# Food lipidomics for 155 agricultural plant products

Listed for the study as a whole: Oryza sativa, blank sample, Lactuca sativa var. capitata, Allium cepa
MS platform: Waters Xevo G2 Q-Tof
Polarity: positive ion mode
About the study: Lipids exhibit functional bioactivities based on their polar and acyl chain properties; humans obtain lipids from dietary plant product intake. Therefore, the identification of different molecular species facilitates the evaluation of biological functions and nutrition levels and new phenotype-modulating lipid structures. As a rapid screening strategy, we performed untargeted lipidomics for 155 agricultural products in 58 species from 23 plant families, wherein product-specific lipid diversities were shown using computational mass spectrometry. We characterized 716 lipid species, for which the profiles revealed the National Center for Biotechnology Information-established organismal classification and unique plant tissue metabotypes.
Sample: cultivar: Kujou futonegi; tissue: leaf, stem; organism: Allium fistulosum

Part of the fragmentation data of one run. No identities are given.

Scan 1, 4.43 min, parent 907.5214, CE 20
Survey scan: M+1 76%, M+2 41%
mz = [541.206,542.209,569.202,570.204,571.204,597.197,598.199,599.198,601.229,628.215,629.223,630.223,631.222,907.518];
int = [12,5,100,51,25,34,15,7,6,19,78,43,20,26];

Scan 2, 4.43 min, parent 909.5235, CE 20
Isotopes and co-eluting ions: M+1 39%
mz = [569.200,570.204,571.201,572.204,597.194,598.197,599.197,628.218,629.220,630.222,631.224,632.227,907.521,909.523];
int = [91,100,56,17,25,32,17,13,65,81,45,13,10,23];

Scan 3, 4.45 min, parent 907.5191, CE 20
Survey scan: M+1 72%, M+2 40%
mz = [541.207,542.212,569.201,570.204,571.203,597.198,598.199,599.198,601.231,628.215,629.221,630.224,631.223,907.519];
int = [10,5,100,51,24,33,18,8,6,19,77,45,19,26];

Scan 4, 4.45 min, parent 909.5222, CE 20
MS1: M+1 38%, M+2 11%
mz = [569.203,570.205,571.203,572.204,597.197,598.198,599.200,628.214,629.222,630.226,631.223,632.227,907.523,909.522];
int = [87,100,54,13,26,29,16,14,68,78,44,12,12,25];

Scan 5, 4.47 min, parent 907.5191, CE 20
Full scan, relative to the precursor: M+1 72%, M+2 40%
mz = [541.208,542.210,569.201,570.201,571.203,597.197,598.199,599.200,601.227,628.214,629.221,630.223,631.222,907.517];
int = [10,6,100,52,23,32,16,6,6,19,80,45,19,30];

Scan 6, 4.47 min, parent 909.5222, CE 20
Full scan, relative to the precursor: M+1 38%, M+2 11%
mz = [569.201,570.203,571.202,572.207,597.196,598.198,599.195,628.212,629.220,630.222,631.221,632.227,907.521,909.524];
int = [90,100,57,15,29,34,17,11,70,82,45,13,12,21];

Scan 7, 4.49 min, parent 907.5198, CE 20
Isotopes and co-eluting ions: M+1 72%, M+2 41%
mz = [541.209,542.208,569.201,570.206,571.204,597.196,598.199,599.199,601.227,628.216,629.222,630.225,631.223,907.520];
int = [10,6,100,51,23,33,19,8,6,21,86,44,20,33];

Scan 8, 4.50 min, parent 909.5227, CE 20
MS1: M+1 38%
mz = [541.204,542.209,569.200,570.206,571.203,572.203,597.197,598.199,599.197,629.222,630.224,631.223,907.520,909.525];
int = [11,10,97,100,61,16,28,34,18,76,88,45,10,25];

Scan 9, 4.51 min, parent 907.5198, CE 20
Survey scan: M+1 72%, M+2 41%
mz = [541.205,542.208,569.200,570.204,571.203,597.196,598.200,599.197,601.234,628.214,629.220,630.223,631.222,907.521];
int = [8,5,100,54,24,31,14,8,5,18,85,46,22,32];

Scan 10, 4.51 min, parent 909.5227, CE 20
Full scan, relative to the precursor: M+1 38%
mz = [569.202,570.203,571.202,572.204,597.195,598.199,599.201,628.218,629.223,630.222,631.223,632.225,907.523,909.523];
int = [93,100,59,18,29,33,15,12,71,87,45,13,13,33];

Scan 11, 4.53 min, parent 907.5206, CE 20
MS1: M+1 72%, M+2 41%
mz = [541.214,569.203,570.204,570.234,571.186,571.209,597.198,598.203,628.219,629.223,630.206,630.229,631.213,907.526];
int = [9,100,48,8,7,16,33,16,20,67,12,34,11,35];

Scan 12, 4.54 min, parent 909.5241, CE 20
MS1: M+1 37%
mz = [542.211,569.203,570.206,571.199,571.225,572.205,597.191,598.199,628.232,629.219,630.225,631.225,632.241,909.533];
int = [11,90,100,40,14,16,20,25,21,76,93,53,11,20];

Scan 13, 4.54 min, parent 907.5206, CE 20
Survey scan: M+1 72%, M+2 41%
mz = [541.189,569.202,570.202,571.204,597.184,597.218,598.201,599.199,628.212,629.221,630.228,631.218,847.498,907.517];
int = [4,100,49,19,31,7,17,9,25,61,53,15,4,28];

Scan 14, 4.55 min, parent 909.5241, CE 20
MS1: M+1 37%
mz = [569.201,570.187,570.214,571.193,571.226,597.192,598.180,629.218,630.216,630.245,631.206,631.238,907.531,909.530];
int = [100,39,96,54,14,25,19,68,33,40,22,38,16,24];

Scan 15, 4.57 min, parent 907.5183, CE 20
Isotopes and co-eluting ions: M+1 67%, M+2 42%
mz = [569.208,570.198,570.225,571.178,571.203,597.184,597.214,628.194,628.218,629.198,629.229,630.230,631.235,907.529];
int = [100,43,21,18,10,6,14,8,16,19,61,39,13,32];

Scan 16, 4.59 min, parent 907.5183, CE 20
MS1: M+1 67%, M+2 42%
mz = [541.206,569.202,570.198,570.225,571.195,597.199,598.198,599.205,628.226,629.227,630.231,630.252,631.206,848.507];
int = [18,94,20,17,23,55,12,7,38,100,55,17,23,9];

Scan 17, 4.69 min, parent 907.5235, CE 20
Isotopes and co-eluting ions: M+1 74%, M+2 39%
mz = [541.204,569.202,570.207,571.206,597.198,601.227,602.223,628.216,629.220,630.219,630.245,631.218,631.242,907.514];
int = [18,77,35,21,6,9,7,37,100,38,12,16,8,22];

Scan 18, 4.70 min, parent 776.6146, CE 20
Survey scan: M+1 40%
mz = [184.075,280.259,298.272,646.612,664.620,665.623,666.633];
int = [9,6,8,11,100,48,13];

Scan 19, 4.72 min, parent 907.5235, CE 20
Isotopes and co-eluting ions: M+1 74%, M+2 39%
mz = [541.200,542.213,569.204,570.209,571.202,600.229,628.217,629.224,630.223,631.228,819.511,879.527,880.532,907.520];
int = [12,6,72,37,10,7,37,100,60,17,5,5,5,17];

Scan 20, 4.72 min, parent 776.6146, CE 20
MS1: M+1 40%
mz = [184.070,262.256,263.232,280.261,298.272,646.603,664.622,665.628,666.627];
int = [10,4,4,5,8,6,100,47,8];

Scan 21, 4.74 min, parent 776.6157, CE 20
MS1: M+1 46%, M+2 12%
mz = [184.070,298.271,664.623,665.630,666.635];
int = [4,8,100,39,8];

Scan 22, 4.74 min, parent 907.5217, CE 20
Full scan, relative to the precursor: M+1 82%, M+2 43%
mz = [541.201,543.198,569.202,569.235,570.175,570.207,571.196,601.241,628.207,629.215,630.225,631.230,819.511,907.523];
int = [8,5,53,9,4,23,15,5,25,100,37,13,5,13];

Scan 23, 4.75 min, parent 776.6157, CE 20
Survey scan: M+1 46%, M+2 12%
mz = [184.071,184.079,280.257,298.263,646.616,664.620,665.624,666.631];
int = [9,4,8,6,5,100,42,10];

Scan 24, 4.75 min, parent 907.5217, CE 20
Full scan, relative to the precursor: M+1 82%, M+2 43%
mz = [541.195,541.218,542.208,569.200,570.209,571.181,571.208,628.226,629.220,630.203,630.229,631.205,880.533,907.512];
int = [8,8,7,76,38,12,13,47,100,13,45,21,9,22];

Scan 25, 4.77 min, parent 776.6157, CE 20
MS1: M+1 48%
mz = [184.072,245.211,262.247,280.264,298.284,300.287,664.627,665.628,666.633,764.722];
int = [14,4,6,5,6,5,100,46,13,6];

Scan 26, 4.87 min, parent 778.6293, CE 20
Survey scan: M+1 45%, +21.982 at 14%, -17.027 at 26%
mz = [184.072,282.282,300.287,648.625,666.638,667.641,668.643];
int = [12,10,9,5,100,41,6];

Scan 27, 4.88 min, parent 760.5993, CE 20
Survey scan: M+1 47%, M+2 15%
mz = [184.074,185.081,298.276,648.628,649.614,650.647];
int = [100,6,5,52,29,4];

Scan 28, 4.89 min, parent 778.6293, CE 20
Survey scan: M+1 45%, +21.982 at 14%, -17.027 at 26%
mz = [184.067,184.077,264.271,282.274,282.283,283.289,300.282,300.297,666.638,667.638,668.644];
int = [6,7,4,8,5,4,4,5,100,54,9];

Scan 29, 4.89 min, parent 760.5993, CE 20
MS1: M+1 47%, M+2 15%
mz = [184.073,185.076,262.251,280.255,648.596,648.633,648.806,649.628,760.595];
int = [100,11,5,4,16,28,5,25,14];

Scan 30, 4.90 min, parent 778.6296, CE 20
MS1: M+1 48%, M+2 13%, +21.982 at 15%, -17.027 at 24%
mz = [184.073,282.278,300.288,666.638,667.639,668.636];
int = [19,13,7,100,46,9];

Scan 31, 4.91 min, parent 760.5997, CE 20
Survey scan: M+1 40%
mz = [184.073,185.081,648.622,649.611];
int = [100,5,30,10];

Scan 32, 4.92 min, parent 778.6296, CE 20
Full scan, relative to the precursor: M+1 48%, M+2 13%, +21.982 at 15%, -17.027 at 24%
mz = [184.074,282.281,300.289,666.592,666.634,667.644,668.646];
int = [23,7,11,19,100,49,10];

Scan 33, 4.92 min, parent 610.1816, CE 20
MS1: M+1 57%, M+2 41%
mz = [147.065,221.073,221.086,222.092,266.999,267.996,281.036,281.054,355.069,356.057,356.078,399.011,400.987,490.004];
int = [8,8,57,8,45,14,11,37,100,10,18,8,14,17];

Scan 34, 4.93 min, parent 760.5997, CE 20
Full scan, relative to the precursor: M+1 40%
mz = [184.073,648.632,649.627];
int = [100,16,6];

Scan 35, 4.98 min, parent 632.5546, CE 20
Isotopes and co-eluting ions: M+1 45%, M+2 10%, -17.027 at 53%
mz = [121.065,122.067];
int = [100,6];

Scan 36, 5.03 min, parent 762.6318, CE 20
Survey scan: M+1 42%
mz = [184.072,282.270,282.284,300.287,301.297,650.640,651.622,651.656,652.656];
int = [12,5,6,17,5,100,16,45,9];

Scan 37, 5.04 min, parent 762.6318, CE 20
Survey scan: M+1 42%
mz = [184.072,282.276,300.291,650.642,651.642,652.648];
int = [10,13,11,100,64,14];

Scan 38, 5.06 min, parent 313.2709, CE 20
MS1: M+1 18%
mz = [109.098,122.109,159.136,165.157,173.163,240.175,313.270];
int = [34,24,21,22,15,32,100];

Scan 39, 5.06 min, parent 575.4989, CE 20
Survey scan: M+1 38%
mz = [109.098,109.106,121.103,123.121,137.128,152.154,163.146,175.147,263.245,283.260,313.280,317.243,440.179,575.500];
int = [9,8,7,3,14,5,5,6,3,4,7,6,4,100];

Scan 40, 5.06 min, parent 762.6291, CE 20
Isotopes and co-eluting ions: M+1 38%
mz = [184.074,282.278,300.286,650.622,650.644,651.646,652.640];
int = [11,13,29,52,100,41,16];

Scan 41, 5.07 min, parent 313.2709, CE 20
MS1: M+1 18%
mz = [103.076,111.116,119.082,121.100,123.056,124.123,212.154,257.254,313.268];
int = [60,27,30,27,36,40,30,100,58];

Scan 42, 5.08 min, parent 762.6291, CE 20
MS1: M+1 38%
mz = [184.070,282.280,300.291,303.974,393.414,576.545,650.635,651.631,651.660,652.650];
int = [20,8,15,11,5,6,100,15,18,7];

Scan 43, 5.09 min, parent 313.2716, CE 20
mz = [119.849,123.110,142.900,152.152];
int = [100,90,100,90];

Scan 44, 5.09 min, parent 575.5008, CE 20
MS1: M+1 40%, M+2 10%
mz = [109.103,109.110,121.106,123.119,135.119,149.132,163.145,239.231,245.219,263.232,313.268,313.279,315.279,575.494];
int = [16,19,8,15,16,5,8,6,8,7,11,5,11,100];

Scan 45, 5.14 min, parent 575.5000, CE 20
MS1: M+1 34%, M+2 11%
mz = [109.102,123.123,137.130,144.058,147.112,149.134,161.131,175.154,263.231,263.245,313.279,319.273,452.219,575.494];
int = [6,16,14,8,10,7,16,7,18,12,7,10,7,100];

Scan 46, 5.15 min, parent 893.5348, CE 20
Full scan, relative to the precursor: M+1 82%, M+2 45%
mz = [481.177,555.220,556.221,557.220,583.213,584.219,585.210,614.231,615.237,616.242,617.236,893.531];
int = [5,99,55,24,26,14,7,44,100,47,18,40];

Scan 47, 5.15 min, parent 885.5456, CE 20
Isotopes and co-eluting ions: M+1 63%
mz = [547.231,548.234,579.261,606.242,607.250,608.255,609.258,857.554,858.563,885.544];
int = [77,29,10,15,100,40,7,7,6,100];

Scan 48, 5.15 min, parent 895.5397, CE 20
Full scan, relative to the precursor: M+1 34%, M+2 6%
mz = [555.220,556.222,557.221,558.226,583.216,584.221,585.215,614.234,615.238,616.242,617.244,618.243,893.534,895.542];
int = [78,100,55,16,19,23,11,20,80,90,45,14,9,39];

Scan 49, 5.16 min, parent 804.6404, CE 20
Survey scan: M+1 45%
mz = [245.216,280.261,298.279,692.652,693.610,693.649,694.638,694.677];
int = [7,9,6,100,14,44,4,9];

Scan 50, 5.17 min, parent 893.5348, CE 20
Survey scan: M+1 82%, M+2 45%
mz = [481.184,555.221,556.223,557.222,583.216,584.216,585.221,614.234,615.240,616.243,617.243,893.538];
int = [4,100,50,24,25,14,5,37,89,49,19,38];

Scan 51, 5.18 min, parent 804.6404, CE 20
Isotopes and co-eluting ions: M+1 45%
mz = [237.220,240.179,262.265,263.226,280.259,291.208,298.271,676.529,692.611,692.649,693.653,693.696,694.691];
int = [5,8,8,17,8,4,11,8,17,100,56,10,7];

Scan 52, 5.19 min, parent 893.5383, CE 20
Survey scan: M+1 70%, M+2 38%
mz = [481.185,555.222,556.225,557.224,583.217,584.219,585.219,614.236,615.242,616.244,617.242,893.540];
int = [4,100,50,23,27,14,6,39,93,50,21,39];

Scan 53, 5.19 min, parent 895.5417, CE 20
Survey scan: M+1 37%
mz = [555.221,556.224,557.222,558.226,583.217,584.219,585.216,614.238,615.240,616.244,617.243,618.245,893.542,895.544];
int = [80,100,54,18,20,24,15,22,84,97,49,14,10,32];

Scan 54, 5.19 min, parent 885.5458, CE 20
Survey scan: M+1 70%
mz = [547.227,548.208,548.242,549.248,579.263,580.266,606.244,607.252,608.199,608.266,609.251,857.569,865.278,885.536];
int = [100,7,18,12,16,5,6,85,4,52,6,8,9,65];

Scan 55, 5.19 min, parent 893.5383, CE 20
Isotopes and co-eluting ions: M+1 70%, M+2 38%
mz = [481.185,555.221,556.225,557.222,583.217,584.216,585.216,614.234,615.242,616.243,617.243,893.540];
int = [4,100,51,23,24,15,5,43,92,48,20,42];

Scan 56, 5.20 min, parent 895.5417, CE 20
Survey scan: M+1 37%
mz = [555.222,556.224,557.222,558.225,583.217,584.218,585.217,614.235,615.240,616.242,617.243,618.245,893.539,895.541];
int = [76,100,59,17,20,28,15,22,89,100,50,16,12,36];

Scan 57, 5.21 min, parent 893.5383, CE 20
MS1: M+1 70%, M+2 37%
mz = [481.183,555.221,556.223,557.223,582.207,583.216,584.218,585.216,614.235,615.240,616.242,617.242,893.536];
int = [5,100,52,25,4,27,14,6,51,99,52,21,42];

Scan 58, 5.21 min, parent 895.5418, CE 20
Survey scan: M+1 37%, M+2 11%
mz = [555.220,556.222,557.221,558.221,583.216,584.217,585.217,614.234,615.239,616.242,617.242,618.242,893.539,895.544];
int = [70,94,55,17,16,25,13,22,78,100,49,15,12,34];

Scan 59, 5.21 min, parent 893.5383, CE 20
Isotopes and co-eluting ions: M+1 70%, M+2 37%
mz = [481.188,555.221,556.225,557.222,583.215,584.219,585.216,614.234,615.241,616.243,617.242,893.538];
int = [5,100,49,24,25,13,5,50,94,54,22,43];

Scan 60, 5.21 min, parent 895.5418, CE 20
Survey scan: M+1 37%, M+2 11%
mz = [555.221,556.224,557.222,558.224,583.216,584.219,585.217,614.236,615.241,616.242,617.241,618.243,893.539,895.542];
int = [71,94,54,16,17,24,12,22,77,100,50,14,11,35];
